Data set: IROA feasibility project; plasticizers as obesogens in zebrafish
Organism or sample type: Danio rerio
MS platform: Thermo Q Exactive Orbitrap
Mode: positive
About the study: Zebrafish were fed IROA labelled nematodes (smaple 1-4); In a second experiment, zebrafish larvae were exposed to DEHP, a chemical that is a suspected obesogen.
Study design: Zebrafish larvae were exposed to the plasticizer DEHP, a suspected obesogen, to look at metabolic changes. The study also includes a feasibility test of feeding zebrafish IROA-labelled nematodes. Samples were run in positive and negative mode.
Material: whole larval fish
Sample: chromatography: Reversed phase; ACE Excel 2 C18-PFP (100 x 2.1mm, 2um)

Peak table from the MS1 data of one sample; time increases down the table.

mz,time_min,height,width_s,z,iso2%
235.166,11.11,2.2e5,2,1,-
177.164,11.11,1.5e5,2,1,-
83.517,11.12,6.0e4,7,-,-
199.169,11.12,9.0e4,3,1,-
181.086,11.13,6.9e4,4,-,-
237.146,11.13,6.4e4,3,-,-
99.014,11.13,4.5e4,8,-,-
79.018,11.13,2.7e5,8,-,-
151.148,11.13,9.1e4,2,1,-
293.171,11.13,8.8e4,5,1,-
616.460,11.13,7.5e4,5,1,-
169.159,11.13,7.3e4,3,1,-
215.164,11.13,6.9e4,2,-,-
197.153,11.13,5.8e4,3,-,-
271.191,11.13,4.4e4,5,-,-
90.506,11.15,5.0e4,6,-,-
89.507,11.15,1.3e5,12,-,-
102.008,11.15,7.9e4,2,-,-
253.081,11.15,6.6e4,2,-,-
311.146,11.16,8.6e4,3,1,-
90.550,11.16,4.9e4,5,-,-
102.062,11.16,7.3e4,2,-,-
169.533,11.16,7.2e4,3,-,-
181.041,11.17,2.0e5,3,2,-
223.063,11.17,3.7e5,3,-,-
160.527,11.17,7.1e4,3,2,-
224.063,11.17,5.8e4,3,-,-
82.022,11.18,1.4e5,6,-,-
171.138,11.18,7.5e4,4,-,-
90.507,11.18,5.2e4,10,-,-
178.035,11.19,9.9e4,2,-,-
160.034,11.19,4.9e4,2,-,-
172.169,11.19,3.3e5,3,1,-
318.130,11.19,2.6e5,2,1,-
312.141,11.19,6.7e4,2,1,-
149.521,11.19,5.2e4,2,-,-
179.070,11.19,4.7e4,2,-,-
293.171,11.20,1.2e5,3,1,-
271.190,11.20,4.8e4,3,-,-
369.189,11.21,9.7e4,3,1,-
341.157,11.21,6.8e4,3,1,-
90.548,11.22,5.5e4,9,-,-
83.517,11.23,5.5e4,11,-,-
155.107,11.24,1.3e5,4,1,-
79.018,11.25,2.5e5,1,-,-
237.145,11.28,2.9e5,2,1,-
215.164,11.28,2.9e5,3,1,-
197.153,11.28,1.5e5,3,1,-
168.085,11.28,5.8e4,3,-,-
82.022,11.29,1.3e5,4,-,-
178.035,11.31,9.3e4,2,-,-
312.142,11.31,5.5e4,2,-,-
149.521,11.31,5.3e4,2,-,-
201.112,11.31,5.7e4,4,-,-
102.063,11.33,5.7e4,3,-,-
166.097,11.35,2.1e5,105,-,-
149.023,11.36,1.7e5,3,1,-
223.096,11.36,1.6e5,3,1,-
266.152,11.36,8.5e4,11,1,-
169.122,11.36,7.7e4,4,-,-
268.187,11.36,6.8e4,11,-,-
165.113,11.36,5.5e4,78,-,-
82.022,11.36,1.4e5,5,-,-
89.507,11.36,1.3e5,10,-,-
281.171,11.36,5.2e4,6,1,-
83.517,11.37,5.1e4,3,-,-
251.181,11.38,1.6e5,11,-,-
90.549,11.40,4.8e4,8,-,-
331.248,11.40,6.3e4,3,1,-
215.163,11.40,5.8e4,3,-,-
73.532,11.40,4.9e4,2,-,-
205.179,11.41,9.5e4,2,-,-
163.093,11.41,4.8e4,2,-,-
273.253,11.41,8.4e4,1,-,-
369.189,11.41,6.5e4,2,1,-
185.627,11.41,5.1e4,62,-,-
353.229,11.41,6.2e4,2,-,-
211.169,11.41,4.9e4,13,-,-
132.039,11.42,3.8e5,2,-,-
70.012,11.42,3.5e5,2,-,-
225.195,11.42,2.6e5,2,-,-
144.048,11.42,1.7e5,3,-,-
146.032,11.42,5.5e4,3,-,-
363.122,11.42,4.8e4,3,-,-
223.096,11.42,2.7e5,2,1,-
133.520,11.42,9.8e4,2,-,-
181.122,11.42,9.6e4,3,-,-
156.070,11.42,8.2e4,2,-,-
142.525,11.42,7.8e4,2,-,-
311.197,11.42,7.5e4,2,-,-
104.062,11.42,7.3e4,2,-,-
79.054,11.42,6.5e4,2,-,-
147.025,11.42,6.3e4,2,-,-
227.567,11.42,5.6e4,1,-,-
738.263,11.42,4.5e4,1,-,-
121.065,11.42,4.4e4,3,-,-
597.215,11.43,2.6e5,1,1,-
185.060,11.43,2.4e5,2,2,-
333.582,11.43,2.0e5,1,2,-
232.058,11.43,1.7e5,2,-,-
345.112,11.43,1.5e5,3,-,-
257.081,11.43,1.0e5,2,-,-
386.138,11.43,1.0e5,3,-,-
389.645,11.43,9.4e4,2,2,-
124.515,11.43,8.3e4,2,-,-
884.328,11.43,8.2e4,1,-,-
856.325,11.43,7.3e4,2,-,-
304.094,11.43,7.2e4,2,-,-
121.078,11.43,6.7e4,2,-,-
469.163,11.43,5.2e4,1,-,-
135.558,11.43,4.9e4,3,-,-
157.553,11.43,4.6e4,2,-,-
417.678,11.43,4.5e4,1,2,-
261.031,11.43,4.4e4,2,-,-
310.102,11.43,3.9e5,2,1,-
152.552,11.43,2.5e5,3,2,-
107.049,11.43,2.1e5,2,-,-
192.065,11.43,2.1e5,2,-,-
123.033,11.43,2.0e5,3,-,-
77.038,11.43,1.8e5,2,-,-
141.044,11.43,1.8e5,2,-,-
91.053,11.43,1.6e5,2,-,-
569.218,11.43,1.6e5,2,1,-
834.347,11.43,1.5e5,2,1,-
249.563,11.43,1.4e5,2,2,-
148.076,11.43,1.2e5,3,-,-
361.613,11.43,1.2e5,1,2,-
89.507,11.43,1.1e5,2,-,-
151.533,11.43,9.4e4,3,-,-
205.573,11.43,8.0e4,2,-,-
413.101,11.43,7.8e4,1,-,-
862.346,11.43,6.9e4,2,-,-
550.242,11.43,6.7e4,1,2,-
878.309,11.43,6.7e4,1,1,-
369.112,11.43,6.4e4,2,-,-
98.096,11.43,5.3e4,3,-,-
132.540,11.43,5.0e4,3,-,-
245.059,11.43,4.9e4,2,-,-
146.060,11.44,3.8e5,4,1,-
289.049,11.44,2.0e5,2,1,-
190.086,11.44,1.7e5,2,-,-
330.076,11.44,9.7e4,3,-,-
172.045,11.44,5.6e4,2,-,-
361.083,11.44,4.8e4,1,-,-
167.143,11.44,4.6e4,1,-,-
144.563,11.44,2.1e5,3,-,-
118.065,11.44,2.0e5,4,-,-
186.054,11.44,1.1e5,3,-,-
83.517,11.44,5.8e4,4,-,-
156.030,11.44,5.5e4,2,-,-
153.127,11.44,4.7e4,3,-,-
74.023,11.44,4.9e4,1,-,-
592.261,11.44,4.8e4,2,-,-
636.224,11.45,5.4e4,1,-,-
614.245,11.45,2.1e5,2,1,-
171.138,11.45,1.0e5,4,-,-
334.221,11.45,6.5e4,2,-,-
248.555,11.45,1.9e5,2,-,-
317.195,11.45,1.8e5,2,1,-
299.185,11.45,8.5e4,2,-,-
108.536,11.45,7.1e4,4,-,-
84.057,11.45,6.3e4,3,-,-
608.225,11.45,5.8e4,2,-,-
674.505,11.45,4.6e4,4,1,-
456.688,11.45,4.5e4,1,-,-
226.559,11.46,1.9e5,2,2,-
343.106,11.46,1.6e5,2,1,-
113.036,11.46,1.1e5,5,-,-
204.565,11.46,9.2e4,2,-,-
74.024,11.46,5.4e4,2,-,-
111.541,11.46,3.2e5,6,-,-
631.275,11.46,2.7e5,2,1,12
132.080,11.46,2.4e5,2,1,-
328.060,11.46,2.3e5,2,1,-
268.060,11.46,1.8e5,2,2,-
653.256,11.46,1.7e5,2,1,-
339.176,11.46,1.6e5,2,1,-
144.081,11.46,1.4e5,2,-,-
203.081,11.46,1.0e5,2,-,-
261.087,11.46,7.7e4,2,-,-
150.525,11.46,6.7e4,2,-,-
170.060,11.46,6.1e4,2,-,-
675.237,11.46,5.0e4,1,-,-
217.097,11.46,4.7e4,2,-,-
336.192,11.46,2.9e5,2,1,-
142.539,11.46,2.4e5,3,-,-
187.087,11.46,2.2e5,2,-,-
88.023,11.46,1.9e5,5,-,-
384.123,11.46,1.2e5,3,1,-
117.057,11.46,1.2e5,2,1,-
89.507,11.46,1.0e5,2,-,-
271.068,11.46,9.6e4,2,-,-
171.038,11.46,6.9e4,2,-,-
609.293,11.46,6.6e4,2,1,-
73.532,11.46,5.8e4,6,-,-
143.072,11.46,5.7e4,2,-,-
261.159,11.46,5.1e4,2,-,-
143.040,11.46,4.6e4,2,-,-
156.545,11.46,4.5e4,1,-,-
246.065,11.47,1.8e5,2,2,-
147.068,11.47,1.0e5,2,-,-
304.141,11.47,7.0e4,2,-,-
175.576,11.47,4.4e4,2,-,-
163.544,11.47,6.6e4,2,-,-
224.070,11.47,6.1e4,2,-,-
154.539,11.47,5.8e4,2,-,-
647.241,11.47,5.3e4,2,1,-
183.566,11.47,5.0e4,2,-,-
84.057,11.47,4.8e4,1,-,-
349.112,11.47,7.7e4,3,1,-
389.102,11.47,4.8e4,2,-,-
273.253,11.47,4.5e4,2,-,-
84.081,11.47,4.4e4,4,-,-
429.282,11.49,6.1e4,5,-,-
369.188,11.49,4.4e4,2,-,-
88.076,11.49,2.2e5,281,1,-
102.006,11.49,7.2e4,7,-,-
424.327,11.50,1.7e5,5,-,-
110.522,11.50,9.0e4,85,-,-
407.299,11.50,5.4e4,5,-,-
90.506,11.50,4.5e4,6,-,-
301.074,11.51,3.6e5,2,1,-
90.548,11.51,4.4e4,25,-,-
82.022,11.51,1.2e5,31,-,-
83.517,11.51,4.6e4,2,-,-
102.007,11.52,7.6e4,20,-,-
103.037,11.52,5.1e4,43,-,-
245.174,11.53,1.7e5,2,1,-
227.164,11.53,7.2e4,2,-,-
102.062,11.53,6.6e4,3,-,-
251.128,11.53,5.3e4,3,1,-
183.091,11.53,5.0e4,2,-,-
255.156,11.53,4.3e4,3,-,-
89.507,11.54,1.1e5,4,-,-
83.517,11.54,5.4e4,18,-,-
102.061,11.54,7.1e4,44,-,-
195.137,11.54,6.3e4,3,-,-
90.507,11.54,5.6e4,5,-,-
151.075,11.55,1.6e5,4,1,-
230.247,11.56,4.4e4,3,-,-
343.295,11.57,3.4e5,3,1,3
89.507,11.57,1.0e5,1,-,-
365.277,11.58,8.5e4,3,1,-
169.159,11.58,7.3e4,11,1,-
376.201,11.58,3.0e5,3,1,4
186.019,11.59,5.1e4,66,-,-
229.143,11.59,9.3e4,3,-,-
193.974,11.59,5.5e4,63,-,-
392.226,11.59,4.6e4,3,1,-
293.109,11.60,4.8e4,2,1,-
89.507,11.60,1.1e5,4,-,-
272.221,11.61,5.5e4,2,-,-
137.132,11.64,1.2e5,3,1,-
94.546,11.64,7.6e4,62,-,-
289.237,11.65,9.5e4,3,1,-
145.122,11.65,8.1e4,3,-,-
169.122,11.65,5.0e4,18,-,-
89.507,11.65,9.6e4,1,-,-
73.065,11.65,5.6e4,3,-,-
295.227,11.66,3.6e5,3,1,-
73.532,11.66,5.0e4,49,-,-
114.017,11.66,4.4e4,46,-,-
255.158,11.67,1.2e5,3,1,-
206.116,11.67,6.3e4,3,-,-
272.185,11.67,5.0e4,2,-,-
353.228,11.67,3.1e5,4,1,-
313.236,11.68,2.8e5,4,1,-
205.614,11.68,2.5e5,4,-,-
185.114,11.68,5.8e4,128,-,-
353.156,11.68,1.0e5,2,1,-
348.201,11.69,1.7e5,3,1,-
225.147,11.69,1.5e5,3,1,-
113.059,11.69,6.0e4,3,-,-
345.133,11.73,2.1e5,2,1,-
223.096,11.73,1.2e5,2,1,-
367.115,11.73,1.1e5,2,1,-
327.121,11.73,4.4e4,2,-,-
79.018,11.74,2.2e5,8,-,-
89.507,11.74,1.1e5,5,-,-
109.101,11.74,5.3e4,5,-,-
155.106,11.75,1.2e5,4,-,-
247.130,11.75,5.3e4,3,-,-
89.507,11.76,9.8e4,4,-,-
295.190,11.78,8.3e4,3,1,-
213.148,11.79,1.0e5,3,1,-
309.130,11.81,1.6e5,3,1,-
304.175,11.81,1.2e5,2,-,-
113.059,11.81,8.1e4,3,-,-
90.507,11.81,5.3e4,18,-,-
837.256,11.81,5.3e4,2,1,-
299.185,11.82,4.4e4,3,1,-
79.018,11.83,2.0e5,2,-,-
172.169,11.85,7.0e4,3,-,-
194.118,11.86,5.4e4,225,-,-
79.018,11.87,1.9e5,7,-,-
317.150,11.87,1.7e5,3,1,-
209.154,11.87,1.1e5,3,1,-
261.087,11.87,6.5e4,3,-,-
188.062,11.90,8.0e4,3,2,-
102.062,11.91,5.2e4,8,-,-
482.369,11.93,2.0e5,5,1,5
171.138,11.93,1.1e5,4,1,-
89.507,11.93,9.2e4,5,-,-
465.340,11.93,5.5e4,5,1,-
186.185,11.93,5.9e4,3,-,-
89.507,11.96,8.4e4,1,-,-
157.122,11.97,1.1e5,3,1,-
139.111,11.97,9.4e4,4,-,-
169.159,11.98,7.3e4,3,-,-
79.018,11.99,1.8e5,2,-,-
185.627,12.00,4.8e4,135,2,-
90.507,12.00,4.5e4,6,-,-
229.179,12.01,4.9e4,3,-,-
79.018,12.01,1.9e5,9,-,-
293.173,12.01,4.5e4,3,-,-
259.190,12.02,7.2e4,2,1,-
255.158,12.02,6.6e4,3,1,-
89.507,12.03,1.0e5,10,-,-
82.022,12.05,1.0e5,36,-,-
367.332,12.05,8.3e4,2,1,-
172.169,12.07,1.2e5,2,1,-
90.507,12.08,4.6e4,14,-,-
102.007,12.09,6.2e4,30,-,-
185.153,12.09,5.3e4,6,-,-
156.042,12.11,1.6e5,45,-,-
92.522,12.11,1.2e5,5,-,-
209.190,12.11,7.9e4,5,1,-
183.138,12.11,4.7e4,7,-,-
181.086,12.11,6.6e4,3,-,-
219.138,12.12,7.0e4,3,1,-
102.062,12.12,5.3e4,11,-,-
262.143,12.13,2.7e5,3,1,-
203.107,12.13,2.0e5,3,1,-
219.606,12.13,1.2e5,2,2,-
199.093,12.13,8.4e4,3,-,-
161.096,12.13,6.6e4,3,-,-
328.210,12.13,8.8e4,2,1,-
502.290,12.13,7.6e4,4,1,-
94.065,12.16,4.5e4,65,-,-
79.018,12.17,1.7e5,2,-,-
333.166,12.18,1.6e5,3,1,-
216.096,12.18,8.6e4,3,2,-
293.174,12.18,4.4e4,6,-,-
99.055,12.19,1.4e5,250,-,-
92.522,12.19,1.3e5,6,-,-
209.154,12.20,2.6e5,4,1,-
70.013,12.20,2.6e5,48,-,-
79.018,12.20,1.8e5,2,-,-
89.507,12.20,7.8e4,2,-,-
317.279,12.20,5.5e4,3,-,-
153.127,12.20,5.1e4,4,-,-
135.080,12.22,1.1e5,7,-,-
309.169,12.23,9.6e4,2,1,-
79.018,12.24,1.8e5,2,-,-
227.200,12.24,7.3e4,2,1,-
95.061,12.24,6.0e4,102,-,-
263.221,12.24,4.4e4,2,-,-
280.247,12.25,4.6e4,2,-,-
285.205,12.25,6.6e4,5,1,-
90.507,12.28,4.4e4,2,-,-
295.189,12.30,5.9e4,3,1,-
288.289,12.30,5.0e4,3,1,-
540.411,12.31,1.9e5,5,1,-
318.300,12.31,1.1e5,3,1,-
523.385,12.32,5.4e4,5,1,-
345.226,12.34,6.5e4,3,1,-
391.306,12.34,7.0e4,2,1,-
413.288,12.35,1.2e5,3,1,-
373.294,12.35,6.5e4,3,1,-
171.138,12.35,1.9e5,6,-,-
255.195,12.36,5.6e4,4,1,-
331.002,12.37,7.1e4,3,-,-
183.174,12.37,5.5e4,7,1,-
129.127,12.37,3.7e5,3,1,-
111.117,12.37,1.2e5,3,1,-
327.006,12.38,2.5e5,3,1,95
350.987,12.38,5.0e4,3,-,-
239.162,12.38,4.9e4,3,-,-
79.018,12.38,1.7e5,5,-,-
290.268,12.38,7.2e4,3,1,-
348.989,12.38,5.8e4,3,-,-
186.221,12.39,1.7e5,3,1,-
90.507,12.40,4.5e4,5,-,-
89.507,12.41,9.3e4,7,-,-
245.077,12.42,2.4e5,3,1,-
149.023,12.42,1.5e5,3,1,-
359.238,12.43,1.5e5,3,1,-
103.075,12.43,5.8e4,3,-,-
163.132,12.43,1.8e5,3,1,-
213.148,12.46,1.2e5,3,1,-
191.143,12.46,1.6e5,3,1,-
195.138,12.46,6.6e4,3,1,-
90.507,12.46,4.5e4,2,-,-
79.018,12.47,1.7e5,5,-,-
376.201,12.50,1.9e5,4,1,6
273.206,12.50,4.9e4,2,-,-
311.185,12.52,1.2e5,3,1,-
90.977,12.52,7.0e4,65,-,-
288.253,12.52,6.5e4,2,1,-
89.506,12.53,7.1e4,3,-,-
